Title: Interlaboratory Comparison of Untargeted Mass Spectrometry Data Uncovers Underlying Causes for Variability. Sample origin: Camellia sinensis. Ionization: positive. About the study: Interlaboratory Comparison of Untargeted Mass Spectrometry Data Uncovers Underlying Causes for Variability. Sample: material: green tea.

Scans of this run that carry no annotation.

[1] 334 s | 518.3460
peak_list <- data.frame(MZ = c(104.107, 165.126, 184.073, 258.114, 301.166, 335.254, 374.005, 457.289, 484.303, 499.308, 500.314, 501.323),
  RelativeIntensity = c(66, 9, 100, 5, 5, 6, 5, 6, 5, 4, 25, 6))

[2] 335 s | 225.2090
peak_list <- data.frame(MZ = c(61.039, 79.053, 83.086, 93.071, 100.113, 101.115, 101.950, 121.066, 143.118, 165.055, 166.058),
  RelativeIntensity = c(5, 5, 15, 30, 100, 8, 18, 24, 33, 73, 13))

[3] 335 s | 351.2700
peak_list <- data.frame(MZ = c(91.054, 93.070, 95.084, 105.071, 107.086, 119.086, 121.102, 131.085, 133.103, 135.117, 145.101, 147.118, 149.132, 159.119, 161.132, 163.154, 171.119, 173.133, 175.146, 185.133, 241.196, 242.201, 259.206, 260.210, 277.214),
  RelativeIntensity = c(4, 5, 4, 4, 5, 6, 8, 5, 21, 24, 6, 30, 11, 9, 21, 5, 5, 7, 11, 13, 29, 8, 100, 25, 9))

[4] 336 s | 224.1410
peak_list <- data.frame(MZ = c(79.054, 83.086, 93.070, 100.112, 101.950, 121.065, 122.068, 143.118, 165.056, 166.060),
  RelativeIntensity = c(8, 4, 30, 37, 17, 27, 4, 13, 100, 7))

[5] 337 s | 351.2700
peak_list <- data.frame(MZ = c(81.069, 93.071, 105.071, 109.102, 119.081, 119.091, 121.103, 133.102, 135.080, 135.092, 135.118, 145.101, 147.117, 149.133, 159.119, 161.136, 163.147, 171.119, 173.133, 175.148, 176.152, 185.129, 203.144, 213.154, 231.174, 231.216, 241.195, 259.205, 260.185, 260.213, 261.215, 277.217, 333.240, 335.226),
  RelativeIntensity = c(4, 8, 6, 11, 4, 4, 17, 12, 5, 6, 15, 6, 32, 15, 10, 14, 6, 6, 7, 11, 4, 12, 5, 4, 4, 9, 28, 100, 7, 29, 5, 9, 4, 5))

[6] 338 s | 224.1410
peak_list <- data.frame(MZ = c(58.065, 79.055, 93.070, 100.112, 101.950, 119.050, 121.066, 137.964, 143.118, 165.055, 166.059),
  RelativeIntensity = c(6, 9, 31, 25, 19, 6, 28, 4, 6, 100, 15))

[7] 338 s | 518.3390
peak_list <- data.frame(MZ = c(104.107, 184.074, 185.074, 479.151, 500.311, 501.318),
  RelativeIntensity = c(76, 100, 7, 15, 25, 7))

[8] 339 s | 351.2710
peak_list <- data.frame(MZ = c(81.071, 93.069, 95.087, 107.085, 119.081, 119.090, 121.102, 133.102, 135.118, 147.118, 149.132, 159.118, 161.133, 162.138, 163.147, 171.116, 173.131, 175.148, 199.148, 231.205, 241.195, 242.196, 259.207, 260.210, 277.218, 333.236),
  RelativeIntensity = c(4, 5, 4, 6, 4, 5, 10, 20, 12, 22, 12, 8, 25, 5, 5, 7, 6, 16, 7, 7, 23, 7, 100, 10, 5, 5))

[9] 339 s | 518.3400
peak_list <- data.frame(MZ = c(104.111, 147.118, 173.132, 184.073, 233.155, 251.166, 419.331, 421.259, 478.146, 479.151, 480.158, 481.166, 500.310, 518.332),
  RelativeIntensity = c(5, 5, 11, 28, 5, 8, 5, 5, 10, 100, 26, 9, 10, 28))

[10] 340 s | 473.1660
peak_list <- data.frame(MZ = c(149.024, 193.050, 341.066, 342.069, 385.092, 386.095, 429.119, 430.122, 431.125),
  RelativeIntensity = c(8, 5, 20, 5, 45, 10, 100, 26, 4))

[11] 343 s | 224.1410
peak_list <- data.frame(MZ = c(79.055, 93.070, 100.112, 101.950, 119.051, 121.066, 143.121, 165.055, 166.057, 166.066, 182.961),
  RelativeIntensity = c(8, 38, 11, 23, 5, 30, 4, 100, 12, 5, 4))

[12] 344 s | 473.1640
peak_list <- data.frame(MZ = c(88.076, 95.087, 99.100, 111.082, 123.118, 149.025, 161.134, 175.146, 177.125, 187.153, 232.066, 247.168, 264.100, 282.116, 292.238, 297.187, 301.175, 335.683, 339.211, 341.062, 342.062, 351.141, 385.091, 427.259, 428.359, 429.056, 429.117, 429.141, 430.125, 437.304, 441.326, 454.340, 455.312, 455.355, 456.248, 457.335),
  RelativeIntensity = c(31, 13, 12, 11, 18, 16, 12, 27, 16, 11, 12, 11, 11, 11, 17, 12, 12, 12, 12, 68, 18, 35, 79, 13, 13, 10, 100, 31, 31, 45, 12, 12, 67, 30, 19, 14))

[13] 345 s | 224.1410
peak_list <- data.frame(MZ = c(79.054, 93.070, 100.112, 101.950, 119.048, 121.065, 165.055, 166.060),
  RelativeIntensity = c(4, 28, 12, 16, 7, 29, 100, 9))

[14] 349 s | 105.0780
peak_list <- data.frame(MZ = c(65.039, 77.039, 79.001, 79.046, 80.059, 103.049, 103.057),
  RelativeIntensity = c(27, 100, 9, 11, 28, 47, 33))

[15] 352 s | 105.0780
peak_list <- data.frame(MZ = c(66.035, 67.041, 68.926),
  RelativeIntensity = c(75, 100, 27))

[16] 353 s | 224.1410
peak_list <- data.frame(MZ = c(58.065, 79.054, 93.070, 100.113, 101.950, 121.066, 142.975, 165.055, 166.059),
  RelativeIntensity = c(4, 8, 29, 8, 15, 25, 5, 100, 9))

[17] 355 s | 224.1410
peak_list <- data.frame(MZ = c(79.056, 93.070, 100.112, 101.950, 119.048, 121.065, 165.055, 166.060),
  RelativeIntensity = c(8, 38, 8, 22, 6, 35, 100, 10))

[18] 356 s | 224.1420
peak_list <- data.frame(MZ = c(58.066, 79.055, 93.071, 100.112, 101.950, 119.049, 121.065, 165.055, 166.059, 182.962),
  RelativeIntensity = c(5, 10, 33, 10, 18, 6, 37, 100, 15, 4))

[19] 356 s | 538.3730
peak_list <- data.frame(MZ = c(104.108, 184.074, 502.328, 520.341, 521.341, 522.346),
  RelativeIntensity = c(21, 34, 9, 100, 35, 5))

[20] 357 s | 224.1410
peak_list <- data.frame(MZ = c(79.056, 93.070, 101.951, 119.050, 121.066, 122.068, 165.055, 166.059),
  RelativeIntensity = c(6, 38, 18, 4, 25, 4, 100, 10))

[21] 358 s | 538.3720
peak_list <- data.frame(MZ = c(104.106, 131.051, 175.147, 184.074, 295.242, 502.332, 503.331, 520.341, 521.300, 521.339, 522.338),
  RelativeIntensity = c(22, 8, 5, 44, 7, 21, 6, 100, 5, 28, 9))

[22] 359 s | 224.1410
peak_list <- data.frame(MZ = c(79.055, 91.054, 93.071, 100.113, 101.949, 119.050, 121.065, 143.115, 165.055, 166.059),
  RelativeIntensity = c(7, 4, 30, 4, 20, 4, 34, 4, 100, 16))

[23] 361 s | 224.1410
peak_list <- data.frame(MZ = c(79.054, 93.071, 100.115, 101.952, 119.050, 121.066, 165.055, 166.060),
  RelativeIntensity = c(7, 36, 5, 11, 4, 29, 100, 11))

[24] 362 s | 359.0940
peak_list <- data.frame(MZ = c(81.032, 83.087, 88.022, 99.044, 99.088, 129.065, 139.037, 155.085, 161.133, 171.005, 179.974, 186.136, 190.134, 209.132, 219.135, 236.853, 239.180, 246.065, 252.172, 265.068, 275.121, 288.100, 289.177, 303.200, 315.217, 317.932, 319.219, 320.082, 328.057, 329.059, 335.091, 344.047, 344.063, 344.216, 345.058),
  RelativeIntensity = c(14, 14, 25, 26, 12, 13, 12, 13, 16, 14, 12, 11, 11, 34, 12, 47, 12, 14, 16, 17, 12, 16, 13, 13, 11, 19, 15, 13, 100, 45, 11, 58, 41, 11, 28))

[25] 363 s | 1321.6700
peak_list <- data.frame(MZ = c(85.029, 129.055, 131.050, 147.065, 163.061, 201.128, 211.147, 279.107, 295.103, 307.083, 309.079, 309.119, 321.083, 339.093, 401.320, 402.324, 407.331, 419.332, 420.334, 437.339, 479.349, 497.365, 537.373, 538.378, 555.383, 556.385, 557.389, 567.387, 585.393, 595.361, 609.392, 613.370, 627.407, 628.401, 731.413, 732.418),
  RelativeIntensity = c(9, 11, 38, 18, 43, 19, 19, 34, 10, 12, 9, 21, 13, 27, 22, 10, 23, 63, 22, 24, 25, 16, 66, 34, 100, 37, 11, 18, 20, 15, 10, 12, 27, 11, 36, 16))

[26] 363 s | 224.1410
peak_list <- data.frame(MZ = c(79.054, 93.070, 100.113, 101.950, 121.066, 165.055, 166.059),
  RelativeIntensity = c(6, 32, 5, 21, 30, 100, 8))

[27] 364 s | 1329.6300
peak_list <- data.frame(MZ = c(131.047, 537.361, 625.159, 626.164, 727.416, 728.425),
  RelativeIntensity = c(7, 7, 100, 27, 74, 30))

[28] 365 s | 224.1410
peak_list <- data.frame(MZ = c(79.055, 93.071, 100.113, 101.951, 119.049, 121.065, 165.055, 166.058),
  RelativeIntensity = c(8, 28, 5, 20, 5, 30, 100, 7))

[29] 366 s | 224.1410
peak_list <- data.frame(MZ = c(60.082, 79.054, 93.070, 101.951, 119.051, 121.066, 165.055, 166.058),
  RelativeIntensity = c(6, 9, 27, 21, 5, 25, 100, 6))

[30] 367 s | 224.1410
peak_list <- data.frame(MZ = c(58.065, 79.054, 93.071, 100.113, 101.950, 119.050, 121.065, 165.055, 166.058),
  RelativeIntensity = c(4, 13, 31, 6, 14, 4, 33, 100, 12))

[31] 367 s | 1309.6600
peak_list <- data.frame(MZ = c(163.064, 215.143, 295.105, 310.090, 339.086, 405.310, 417.316, 435.331, 453.335, 576.201, 576.379, 585.379, 592.427, 594.374, 594.683, 595.355, 625.181, 626.161, 635.084, 639.173, 640.177, 641.148, 675.773, 688.444, 693.434, 694.465, 727.324, 990.500, 1110.360, 1138.015, 1213.553, 1245.531, 1247.526, 1275.445, 1295.605, 1297.611),
  RelativeIntensity = c(22, 15, 29, 19, 20, 18, 17, 19, 27, 19, 17, 30, 22, 16, 17, 25, 18, 32, 19, 100, 19, 48, 16, 43, 49, 17, 18, 17, 22, 17, 18, 20, 22, 17, 22, 17))

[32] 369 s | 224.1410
peak_list <- data.frame(MZ = c(58.066, 79.054, 93.071, 100.112, 101.950, 119.051, 121.065, 165.056, 166.059),
  RelativeIntensity = c(4, 7, 22, 5, 21, 5, 30, 100, 11))

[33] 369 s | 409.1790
peak_list <- data.frame(MZ = c(83.053, 95.085, 135.081, 136.928, 151.040, 184.073, 187.151, 191.105, 209.091, 213.166, 243.208, 257.032, 257.252, 260.214, 275.192, 280.219, 288.039, 289.044, 289.100, 310.271, 314.070, 317.227, 329.119, 331.097, 360.070, 367.154, 372.087, 379.208, 392.343, 395.293, 395.673),
  RelativeIntensity = c(28, 48, 37, 40, 32, 100, 43, 41, 27, 29, 73, 25, 27, 25, 26, 32, 95, 26, 28, 46, 26, 26, 35, 29, 26, 35, 29, 32, 23, 25, 26))

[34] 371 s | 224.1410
peak_list <- data.frame(MZ = c(79.053, 93.071, 100.111, 101.950, 119.049, 121.065, 165.056, 166.060),
  RelativeIntensity = c(6, 27, 5, 16, 6, 27, 100, 11))

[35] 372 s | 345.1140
peak_list <- data.frame(MZ = c(69.068, 91.042, 91.057, 95.087, 139.111, 157.093, 181.087, 199.144, 219.165, 219.193, 240.100, 241.238, 245.222, 256.075, 266.059, 267.067, 283.057, 284.072, 285.069, 287.134, 299.088, 301.073, 301.761, 303.079, 312.061, 313.063, 313.083, 314.060, 315.052, 327.082, 329.029, 330.073, 331.079),
  RelativeIntensity = c(7, 8, 9, 18, 9, 8, 9, 7, 10, 10, 7, 42, 8, 7, 8, 7, 10, 10, 12, 7, 13, 16, 15, 7, 100, 14, 7, 7, 39, 22, 7, 81, 8))

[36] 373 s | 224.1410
peak_list <- data.frame(MZ = c(58.064, 79.054, 93.070, 100.114, 101.951, 119.051, 121.066, 165.055, 166.059),
  RelativeIntensity = c(6, 5, 39, 5, 20, 4, 25, 100, 10))

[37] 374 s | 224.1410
peak_list <- data.frame(MZ = c(58.065, 60.080, 79.055, 93.071, 100.112, 101.949, 119.052, 121.066, 122.068, 165.055, 166.058, 166.066, 182.960),
  RelativeIntensity = c(4, 5, 10, 30, 6, 25, 6, 31, 5, 100, 11, 5, 4))

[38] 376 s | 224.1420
peak_list <- data.frame(MZ = c(79.054, 93.070, 101.950, 121.066, 138.965, 165.055, 166.058),
  RelativeIntensity = c(7, 32, 13, 31, 5, 100, 10))

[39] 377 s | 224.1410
peak_list <- data.frame(MZ = c(79.054, 93.071, 101.950, 119.050, 121.065, 165.055, 166.058),
  RelativeIntensity = c(6, 30, 14, 5, 26, 100, 11))

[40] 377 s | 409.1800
peak_list <- data.frame(MZ = c(109.068, 111.083, 119.048, 119.086, 121.103, 129.044, 135.118, 141.090, 147.098, 147.125, 184.076, 209.130, 226.054, 255.166, 257.192, 265.202, 277.189, 301.140, 309.208, 324.226, 333.182, 334.197, 341.237, 367.210, 368.118, 369.151, 391.267),
  RelativeIntensity = c(34, 44, 34, 45, 37, 42, 35, 40, 64, 45, 43, 35, 39, 33, 43, 60, 37, 100, 36, 36, 36, 44, 44, 50, 33, 92, 56))
